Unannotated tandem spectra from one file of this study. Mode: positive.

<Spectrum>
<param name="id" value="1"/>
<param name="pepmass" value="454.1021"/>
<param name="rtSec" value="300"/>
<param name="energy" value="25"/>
<productMz>110.0711 242.0585 243.0607 260.0690 261.0720 301.1408 339.0747 357.0851 392.1010 410.1119 411.1148 413.2662</productMz>
<rel_int>2 69 3 100 5 1 7 4 4 63 7 28</rel_int>
</Spectrum>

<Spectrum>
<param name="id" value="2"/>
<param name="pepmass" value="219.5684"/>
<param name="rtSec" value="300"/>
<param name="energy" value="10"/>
<productMz>84.0444 89.0597 121.1011 146.0602 158.0575 158.9964 171.0603 174.0582 175.0627 177.0068 177.9672 181.0724 184.0681 191.0592 193.0734 195.9588 195.9779 200.0446 201.0072 201.1311 201.8650 202.0387 202.1073 206.0630 209.0505 211.0550</productMz>
<rel_int>8 2 2 2 2 10 2 2 17 4 20 2 100 2 78 3 3 11 5 2 3 12 2 8 6 72</rel_int>
</Spectrum>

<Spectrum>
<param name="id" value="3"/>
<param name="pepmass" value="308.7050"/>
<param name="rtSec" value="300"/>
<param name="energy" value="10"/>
<productMz>154.0863 172.0969 215.1489 269.1734 278.1788 299.7000 300.2018 300.7029 308.7052</productMz>
<rel_int>1 4 1 1 10 18 4 1 100</rel_int>
</Spectrum>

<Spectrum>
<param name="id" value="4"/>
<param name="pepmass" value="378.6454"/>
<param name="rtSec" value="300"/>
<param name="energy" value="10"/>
<productMz>147.0764 181.0720 266.9586 287.2369 337.1814 337.2051 355.1923 355.2155 370.1321</productMz>
<rel_int>8 27 41 13 18 30 16 47 100</rel_int>
</Spectrum>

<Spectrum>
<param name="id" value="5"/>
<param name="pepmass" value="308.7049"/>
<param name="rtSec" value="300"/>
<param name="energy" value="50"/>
<productMz>55.0543 62.0602 82.0652 83.0493 87.0917 98.0965 99.0679 100.0758 108.0808 110.0601 110.0965 111.0441 112.0870 126.0914 136.0757 144.1019 153.1024 154.0863 155.0895 171.1128 172.0969 175.1154 184.1207 196.1445 197.1286 198.1321 214.1551 215.1391 239.1867 240.1710 257.1973</productMz>
<rel_int>2 7 7 3 1 1 14 1 1 7 10 2 1 8 2 6 13 100 7 11 5 2 4 18 29 2 3 3 4 1 1</rel_int>
</Spectrum>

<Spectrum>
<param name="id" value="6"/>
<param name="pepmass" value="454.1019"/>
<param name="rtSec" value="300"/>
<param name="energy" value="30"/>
<productMz>110.0709 188.9954 242.0585 243.0425 243.0613 260.0690 261.0719 301.1404 339.0747 357.0850 392.1014 410.1119 411.1136 413.2657</productMz>
<rel_int>2 5 77 2 4 100 6 3 7 1 3 20 2 9</rel_int>
</Spectrum>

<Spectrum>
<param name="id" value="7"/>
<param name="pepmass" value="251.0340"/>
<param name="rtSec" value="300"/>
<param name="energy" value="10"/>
<productMz>143.0011 161.0116 166.0171 168.9805 179.0223 184.0277 186.9911 187.9860 202.0382 203.9379 205.0017 208.9437 209.9427 209.9846 210.0072 210.9317 210.9503 214.9175 223.0123 225.9797 226.9542 226.9829 227.8791 227.9548 228.0178 228.9127 228.9512 229.0220 230.0645 232.9280 233.0693 246.0285</productMz>
<rel_int>6 26 4 4 6 18 33 3 3 3 75 18 5 4 39 3 6 4 23 7 41 3 3 13 100 7 3 3 3 24 4 28</rel_int>
</Spectrum>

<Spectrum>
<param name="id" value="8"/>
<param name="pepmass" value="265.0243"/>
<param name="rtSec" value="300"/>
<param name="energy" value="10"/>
<productMz>58.0653 82.9450 84.9598 102.9704 120.9808 135.0027 144.9808 158.9965 162.9914 177.0070 181.0719 201.0069 202.0385 205.0019 219.0179 220.0488 223.0125 224.0218 225.0358 237.0288 241.0019 241.8758 242.0335 243.0462 243.0654 247.0123 247.2421 248.0322 254.0098 255.0399 256.0431 259.0622 265.0240</productMz>
<rel_int>1 9 8 2 1 2 2 5 3 5 4 1 1 13 7 2 7 1 10 3 1 1 2 1 1 2 1 1 1 27 1 1 100</rel_int>
</Spectrum>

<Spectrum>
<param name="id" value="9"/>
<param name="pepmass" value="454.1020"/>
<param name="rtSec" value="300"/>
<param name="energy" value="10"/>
<productMz>409.1043 410.1117 411.1137 413.2661 428.1227 454.1018</productMz>
<rel_int>4 88 9 36 5 100</rel_int>
</Spectrum>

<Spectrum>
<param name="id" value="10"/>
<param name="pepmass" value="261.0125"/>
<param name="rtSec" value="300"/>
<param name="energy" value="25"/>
<productMz>80.9477 181.0719 209.0507 237.0294 255.0401</productMz>
<rel_int>100 20 2 3 11</rel_int>
</Spectrum>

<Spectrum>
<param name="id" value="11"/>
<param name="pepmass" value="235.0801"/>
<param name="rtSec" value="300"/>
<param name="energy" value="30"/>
<productMz>55.9344 56.9649 57.0700 58.9606 72.0808 81.0700 84.0808 84.9597 86.0965 95.0856 99.9870 102.9702 105.0698 117.9976 119.0015 120.0807 134.9739 137.0121 156.9693 161.0121 163.0051 163.0277 165.0075 174.0129 179.1065 181.0383 181.0719 186.1276 189.0069 189.0434 207.0313 207.0539 211.9409 212.0341 216.1230 235.0792</productMz>
<rel_int>5 34 22 9 5 6 6 23 100 9 6 7 5 7 10 5 6 8 8 8 10 24 9 9 16 9 8 27 10 15 7 19 6 10 7 14</rel_int>
</Spectrum>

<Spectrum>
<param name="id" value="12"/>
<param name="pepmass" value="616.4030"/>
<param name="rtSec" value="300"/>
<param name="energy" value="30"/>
<productMz>154.0862 155.0894 171.1127 172.0968 196.1444 197.1284 214.1550 215.1390 216.1425 231.1814 232.1655 257.1970 258.1812 275.2078 324.1914 341.2184 342.2022 367.2339 368.2387 384.2605 385.2444 386.2477 402.2709 403.2745 420.7841 427.3022 428.2837 445.3134 555.3503 598.3927 599.3761 616.4030</productMz>
<rel_int>38 1 13 5 4 11 9 65 3 1 16 2 3 5 1 1 4 15 1 6 100 10 32 3 2 4 2 7 2 6 5 31</rel_int>
</Spectrum>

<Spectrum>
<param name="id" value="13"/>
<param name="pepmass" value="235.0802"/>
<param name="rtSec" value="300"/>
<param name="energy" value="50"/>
<productMz>55.0543 55.9345 56.0495 56.9649 57.0700 58.0652 58.9606 67.0543 69.0698 70.0652 72.9372 79.0543 81.0699 84.0808 84.9598 86.0965 90.9477 91.0543 93.0699 95.0491 95.0855 102.9703 105.0699 108.9583 119.0015 120.0807 120.9806 133.9535 134.9738 137.0121 156.9694 161.0119 166.0288 186.1277 187.1311 188.9244</productMz>
<rel_int>6 12 3 100 18 9 15 7 3 4 7 5 6 5 16 60 10 6 4 3 4 5 6 6 6 4 3 4 4 6 5 6 3 37 6 5</rel_int>
</Spectrum>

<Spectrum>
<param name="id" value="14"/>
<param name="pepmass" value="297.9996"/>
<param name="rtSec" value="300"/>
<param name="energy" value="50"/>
<productMz>55.0416 55.9344 56.9648 72.9371 82.0525 84.9596 90.9477 102.9709 109.0634 113.9637 114.9715 123.9718 128.9871 131.9743 155.9980 156.9695 180.9933 183.0089 185.9969 195.9804 201.0195 223.9990 234.9912 237.0296 238.9862 250.9863 251.9941 253.0019 255.0401 256.0441 256.9968 259.0615 271.0125 273.0506 274.0545 275.0074</productMz>
<rel_int>23 100 26 4 13 11 4 4 13 6 12 6 8 4 35 8 10 55 5 6 47 5 10 6 42 24 14 15 20 7 80 5 27 12 4 6</rel_int>
</Spectrum>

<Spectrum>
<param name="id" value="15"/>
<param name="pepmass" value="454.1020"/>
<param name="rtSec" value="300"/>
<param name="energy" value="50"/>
<productMz>72.0804 84.0803 110.0709 129.9583 141.9946 143.9738 144.0102 145.9895 158.9848 159.0211 170.9848 171.0213 173.0006 184.0054 185.0370 186.9799 188.9955 197.0368 200.0116 201.0319 203.0475 215.0116 215.0473 224.0482 225.0319 227.0118 230.0225 240.0064 240.0428 240.9902 242.0585 243.0425 258.0173 258.0531 260.0691 294.0543</productMz>
<rel_int>6 5 8 4 12 4 17 11 4 4 22 13 14 10 12 8 100 12 2 10 14 5 5 5 15 2 5 6 13 13 53 21 6 5 29 4</rel_int>
</Spectrum>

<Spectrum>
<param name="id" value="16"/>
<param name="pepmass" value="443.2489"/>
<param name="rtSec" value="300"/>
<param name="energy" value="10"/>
<productMz>242.1489 377.7008 420.9750 426.2215 426.7242 434.2432 434.7386 435.2377 435.7369 443.2484</productMz>
<rel_int>1 1 1 1 1 11 7 2 1 100</rel_int>
</Spectrum>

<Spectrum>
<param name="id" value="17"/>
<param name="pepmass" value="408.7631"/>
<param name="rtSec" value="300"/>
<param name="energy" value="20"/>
<productMz>154.0861 171.1128 172.0968 173.1000 174.0523 189.1235 196.1444 197.1285 214.1550 215.1389 215.1584 251.1732 299.1607 305.2182 306.2221 310.9377 311.8276 314.7048 315.2052 327.2206 327.7129 328.9513 335.7344 336.2259 336.7286 337.2280 344.7388 345.2408 384.9062 390.7529 391.1466 391.2465 399.7575 400.2555 400.7462 408.7630</productMz>
<rel_int>6 9 18 1 1 4 5 2 11 3 1 5 1 9 1 1 3 7 2 1 2 1 2 21 6 1 4 1 1 1 2 1 18 9 3 100</rel_int>
</Spectrum>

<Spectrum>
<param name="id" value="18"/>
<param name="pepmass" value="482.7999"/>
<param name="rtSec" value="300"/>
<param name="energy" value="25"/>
<productMz>102.0912 154.0862 166.1073 171.1127 172.0968 173.1002 189.1235 197.1283 215.1389 263.1599 281.1482 288.1917 299.1599 303.6895 304.8564 325.2100 325.7112 327.7125 342.2026 359.2288 362.2285 363.2315 388.7419 389.2431 391.2447 400.2496 400.7510 409.7710 410.2622 410.7636 418.7766 453.2922 454.2948 473.7948 474.2952 482.7998</productMz>
<rel_int>3 23 46 36 54 3 7 11 11 4 3 9 4 3 5 17 5 6 5 6 23 3 30 8 3 22 6 4 17 7 7 25 2 9 5 100</rel_int>
</Spectrum>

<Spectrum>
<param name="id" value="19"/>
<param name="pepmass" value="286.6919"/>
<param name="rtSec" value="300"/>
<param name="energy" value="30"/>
<productMz>62.0601 99.0679 144.1019 153.1023 154.0863 155.0896 171.1128 172.0969 175.1154 184.1207 185.1234 196.1445 197.1286 213.1711 214.1551 231.1818 269.1734</productMz>
<rel_int>2 1 2 5 36 2 11 8 2 100 1 6 2 2 4 2 1</rel_int>
</Spectrum>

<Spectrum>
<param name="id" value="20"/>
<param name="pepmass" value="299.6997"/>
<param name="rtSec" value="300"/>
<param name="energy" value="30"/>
<productMz>62.0601 81.0699 82.0651 95.0855 97.1011 100.0757 110.0600 110.0964 111.0440 126.0913 144.1018 153.1022 154.0862 155.0896 171.1128 172.0968 173.1002 175.1153 184.1206 186.9914 196.1445 197.1284 205.0023 205.1499 206.1433 213.1710 214.1550 215.1392 215.1580 255.1759 257.1970 260.1682 269.1734 281.6893 290.6943 291.1959</productMz>
<rel_int>12 2 2 2 1 2 3 2 2 3 8 14 100 6 7 30 2 42 6 6 18 13 2 4 48 4 29 6 2 4 2 4 10 3 8 2</rel_int>
</Spectrum>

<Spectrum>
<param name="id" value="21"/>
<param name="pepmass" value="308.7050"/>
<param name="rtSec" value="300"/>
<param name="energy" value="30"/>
<productMz>62.0601 99.0678 110.0600 110.0965 121.0908 126.0913 144.1019 153.1022 154.0863 155.0895 170.1230 171.1128 172.0968 173.1002 175.1153 184.1206 196.1445 197.1285 198.1321 206.1434 213.1712 214.1551 215.1389 216.1427 231.1816 232.1656 239.1867 257.1973 258.2006 269.1734 275.2080</productMz>
<rel_int>10 1 2 2 4 2 6 5 100 6 1 15 38 2 1 58 18 20 2 7 2 16 23 2 2 2 7 15 1 3 2</rel_int>
</Spectrum>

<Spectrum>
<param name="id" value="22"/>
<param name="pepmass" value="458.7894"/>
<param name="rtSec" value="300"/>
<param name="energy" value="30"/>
<productMz>102.0914 110.0964 118.0863 154.0862 155.0896 171.1128 172.0968 196.1445 197.1284 198.1320 214.1548 215.1390 216.1427 245.1497 270.1812 280.1944 288.1919 297.1864 306.2040 306.6933 307.2069 342.2022 351.7234 364.2395 364.7310 365.2323 367.2343 385.2441 395.2572 397.2448 415.2552 416.2586 440.2856 449.7842 450.2862 458.7895</productMz>
<rel_int>5 2 3 75 5 13 24 2 38 3 3 100 8 3 5 2 15 3 24 4 3 4 6 2 12 3 3 2 3 5 17 3 3 6 2 29</rel_int>
</Spectrum>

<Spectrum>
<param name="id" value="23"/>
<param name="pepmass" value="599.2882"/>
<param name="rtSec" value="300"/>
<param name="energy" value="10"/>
<productMz>197.0442 274.0922 275.0958 292.1026 293.1063 448.2387 448.9067 502.2561 502.5905 502.9246 570.3144 599.2879</productMz>
<rel_int>2 100 9 38 4 9 1 18 11 4 1 49</rel_int>
</Spectrum>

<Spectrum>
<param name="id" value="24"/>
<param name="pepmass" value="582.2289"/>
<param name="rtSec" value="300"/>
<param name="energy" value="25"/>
<productMz>56.0492 61.0104 75.0259 101.0706 102.0546 104.0525 105.0559 106.0483 110.0710 120.0649 130.0681 158.0629 159.0759 175.0896 176.0932 177.0855 187.0710 189.0866 201.0867 203.0846 204.0881 207.0973 217.0816 245.0765 256.0925 298.1034 316.1136 318.1114 319.1152 344.1556 373.1346 384.6665 387.1508 419.1583 447.1540 502.2249</productMz>
<rel_int>46 7 2 2 4 96 3 3 14 1 28 7 2 100 6 3 9 5 3 52 4 9 11 25 1 2 17 20 3 6 3 2 5 2 3 2</rel_int>
</Spectrum>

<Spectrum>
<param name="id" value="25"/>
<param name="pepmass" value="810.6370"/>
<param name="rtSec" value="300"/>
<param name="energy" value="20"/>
<productMz>80.9449 82.9416 129.0993 132.9842 134.9999 184.0704 249.0583 629.3354 748.3620 748.6124 806.3851 806.6355 806.8864 810.6366</productMz>
<rel_int>8 2 3 2 5 2 1 2 3 1 1 1 1 100</rel_int>
</Spectrum>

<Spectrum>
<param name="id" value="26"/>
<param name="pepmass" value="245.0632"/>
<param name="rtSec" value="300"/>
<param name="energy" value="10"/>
<productMz>86.0966 163.0026 203.0229 203.0526 203.9031 204.0290 205.0020 220.0494 221.0333 221.9137 221.9825 222.9916 241.0020 245.0632</productMz>
<rel_int>1 1 2 4 1 1 1 1 2 1 1 1 2 100</rel_int>
</Spectrum>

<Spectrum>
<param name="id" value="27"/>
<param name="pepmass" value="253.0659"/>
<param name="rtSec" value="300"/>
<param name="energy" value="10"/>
<productMz>252.0848 252.1225 252.1463 253.0022 253.0659 253.2525</productMz>
<rel_int>1 1 1 4 100 1</rel_int>
</Spectrum>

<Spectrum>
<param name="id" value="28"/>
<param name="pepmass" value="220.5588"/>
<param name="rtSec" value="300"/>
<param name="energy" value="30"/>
<productMz>56.9646 84.9595 90.9764 98.9751 110.0711 116.9857 128.9857 134.9964 137.0288 138.0661 146.9964 158.0599 158.9964 174.0584 175.0865 177.0069 181.0720 182.0756 212.0344 219.0190</productMz>
<rel_int>4 1 1 4 1 3 1 2 2 12 2 2 2 1 4 2 100 6 1 1</rel_int>
</Spectrum>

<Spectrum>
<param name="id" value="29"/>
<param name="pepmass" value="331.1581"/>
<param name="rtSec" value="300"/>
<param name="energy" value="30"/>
<productMz>69.0687 72.0796 84.0432 86.0953 88.0382 102.0539 110.0703 113.1063 118.0853 141.1013 156.1010 166.0603 166.0856 176.0811 183.1121 185.0953 201.1228 202.1264 217.1291 221.1028 241.9182 245.1193 248.9001 249.0978 252.1091 254.8881 255.1450 259.9285 266.1243 266.9111 267.1086 292.1214 300.1377 308.8999 317.6565 326.9107</productMz>
<rel_int>9 42 10 58 35 6 100 9 9 23 12 6 7 6 10 16 75 6 8 33 11 11 16 35 9 6 12 12 6 9 16 12 7 44 14 8</rel_int>
</Spectrum>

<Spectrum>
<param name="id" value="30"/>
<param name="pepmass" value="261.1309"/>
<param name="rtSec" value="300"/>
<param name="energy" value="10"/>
<productMz>135.0025 219.0538 220.0114 220.0574 237.9082 238.9451 255.9189 261.1308</productMz>
<rel_int>1 2 1 1 5 1 1 100</rel_int>
</Spectrum>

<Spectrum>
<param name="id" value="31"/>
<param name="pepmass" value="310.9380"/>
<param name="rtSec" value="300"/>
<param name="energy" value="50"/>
<productMz>55.0543 56.9649 57.0700 67.0542 69.0699 70.0652 72.0444 79.0542 81.0699 82.0651 90.9476 95.0855 110.0601 110.0964 122.9753 124.9911 126.0912 140.9859 143.0016 150.9703 153.1021 154.0862 154.9321 158.9964 161.0122 164.9156 168.9808 172.9427 177.0070 186.9914 190.9534 196.1445 197.1286 205.0018 212.9706 230.9810</productMz>
<rel_int>8 100 6 4 3 3 5 2 4 5 4 4 4 3 7 9 4 31 13 7 9 32 3 37 13 3 35 13 4 50 4 4 4 12 2 3</rel_int>
</Spectrum>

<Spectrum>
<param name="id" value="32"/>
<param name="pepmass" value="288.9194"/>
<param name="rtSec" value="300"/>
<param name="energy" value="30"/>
<productMz>56.9646 60.0442 80.9475 84.9596 85.0281 86.0962 90.9766 102.9701 131.0012 149.0119 157.8972 158.9963 161.0119 165.9232 173.0121 175.9078 177.0070 189.0068 191.0224 192.9103 193.9185 203.0226 203.9025 205.0018 210.9211 217.0643 219.0174 219.8976 220.9056 226.8933 237.0282 237.9083 238.9159 242.9062 255.9191 261.0543</productMz>
<rel_int>15 7 9 47 10 8 96 13 11 14 12 23 8 7 29 51 38 13 13 18 32 19 12 8 13 12 16 15 16 8 8 100 12 8 21 21</rel_int>
</Spectrum>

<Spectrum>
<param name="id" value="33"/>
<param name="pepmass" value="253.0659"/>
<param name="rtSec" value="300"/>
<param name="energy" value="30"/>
<productMz>55.9345 56.9648 62.9819 104.1071 107.0080 121.0237 151.0342 156.9694 165.0498 181.0721 185.0785 189.0435 209.0761 238.9862 253.0659</productMz>
<rel_int>1 1 6 1 1 3 2 1 5 1 3 1 2 1 100</rel_int>
</Spectrum>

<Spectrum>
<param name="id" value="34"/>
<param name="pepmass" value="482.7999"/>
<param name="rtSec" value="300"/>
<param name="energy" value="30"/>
<productMz>102.0912 154.0863 155.0897 164.9203 166.1073 171.1127 172.0967 173.1002 189.1234 196.1442 197.1284 215.1392 240.1574 245.1496 263.1602 269.9266 270.1815 288.1917 304.8569 306.1919 325.2098 325.7116 327.7122 328.2154 342.2029 359.2289 362.2284 388.7411 389.2439 391.2455 400.2508 409.7726 410.2625 410.7642 453.2908 482.7994</productMz>
<rel_int>4 60 4 4 53 47 100 6 8 4 31 14 6 4 8 5 6 21 8 4 23 8 15 6 7 7 19 16 6 4 7 4 21 7 18 15</rel_int>
</Spectrum>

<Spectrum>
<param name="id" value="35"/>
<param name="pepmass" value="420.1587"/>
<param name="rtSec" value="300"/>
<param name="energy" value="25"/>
<productMz>57.0700 71.0856 85.1012 122.0269 132.0113 149.0233 171.1377 212.1066 238.1225 254.0633 254.1173 255.0669 256.0788 266.1172 268.0788 270.1119 272.1279 273.1313 281.1280 282.1121 283.1165 284.1281 296.0738 298.1307 299.1387 300.1423 314.0842 315.0876 316.0999 333.1264 339.1159 343.1106 385.1218 403.1317 404.1348 420.1585</productMz>
<rel_int>7 13 7 7 100 15 5 9 8 60 10 7 4 6 6 6 31 4 3 32 6 7 15 7 59 8 95 12 9 7 12 3 12 24 5 88</rel_int>
</Spectrum>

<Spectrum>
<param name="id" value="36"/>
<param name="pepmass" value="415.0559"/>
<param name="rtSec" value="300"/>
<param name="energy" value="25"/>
<productMz>110.0714 112.0871 138.0662 139.0695 156.0768 181.0722 254.0097 295.0123 302.1442 313.0229 372.0500 390.0603 415.0558</productMz>
<rel_int>3 5 14 1 7 1 2 4 1 2 3 2 100</rel_int>
</Spectrum>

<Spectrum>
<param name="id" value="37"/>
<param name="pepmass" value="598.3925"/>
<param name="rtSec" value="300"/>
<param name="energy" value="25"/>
<productMz>154.0862 214.1550 215.1390 274.0917 367.2340 384.2608 385.2438 537.3397 598.3922</productMz>
<rel_int>1 7 1 1 2 2 3 1 100</rel_int>
</Spectrum>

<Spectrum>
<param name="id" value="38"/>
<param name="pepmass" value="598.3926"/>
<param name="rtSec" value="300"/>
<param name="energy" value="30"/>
<productMz>129.1021 138.0548 153.1022 154.0861 171.1127 172.0965 179.1178 196.1445 197.1284 214.1549 215.1391 215.1579 232.1653 257.1972 274.0927 367.2337 368.2373 384.2604 385.2440 386.2476 537.3401 580.3822 598.3924</productMz>
<rel_int>1 1 3 10 1 1 1 3 1 39 4 2 4 2 1 8 1 10 15 1 2 1 100</rel_int>
</Spectrum>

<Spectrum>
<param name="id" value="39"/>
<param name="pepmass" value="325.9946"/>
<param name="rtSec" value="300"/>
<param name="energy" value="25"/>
<productMz>84.9598 109.0635 155.0690 163.0025 179.0564 180.0642 181.0677 183.0089 201.0196 223.9991 226.9988 238.9861 245.0091 250.9864 251.9941 253.0019 254.0098 254.9942 255.0136 255.0397 256.9971 261.8947 269.0094 270.0046 271.0123 273.0507 275.0081 278.9812 279.9890 283.0353 284.0384 286.0196 297.9996 299.0025 308.9592 316.0101</productMz>
<rel_int>2 2 1 2 1 100 4 3 2 1 5 2 2 2 9 1 20 1 1 1 5 3 1 5 1 2 5 4 4 2 1 1 37 2 2 2</rel_int>
</Spectrum>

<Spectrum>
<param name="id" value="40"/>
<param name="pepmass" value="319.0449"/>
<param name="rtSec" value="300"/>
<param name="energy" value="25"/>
<productMz>180.0478 181.0722 234.9914 236.9918 237.0292 237.9086 246.8075 250.8774 251.0065 254.0097 255.0022 255.0401 255.8817 256.0438 269.0172 272.8545 273.0131 273.0506 274.0155 274.8026 275.9925 277.9060 278.0180 278.0562 278.8973 279.0015 291.0238 295.0318 295.9155 296.0289 296.0672 297.0313 298.8236 301.0679 308.8080 309.9673</productMz>
<rel_int>2 4 2 11 4 1 3 3 2 5 18 41 6 2 7 2 27 35 1 2 2 1 3 4 2 2 1 1 1 100 4 5 2 1 3 2</rel_int>
</Spectrum>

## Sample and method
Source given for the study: Homo sapiens
Title: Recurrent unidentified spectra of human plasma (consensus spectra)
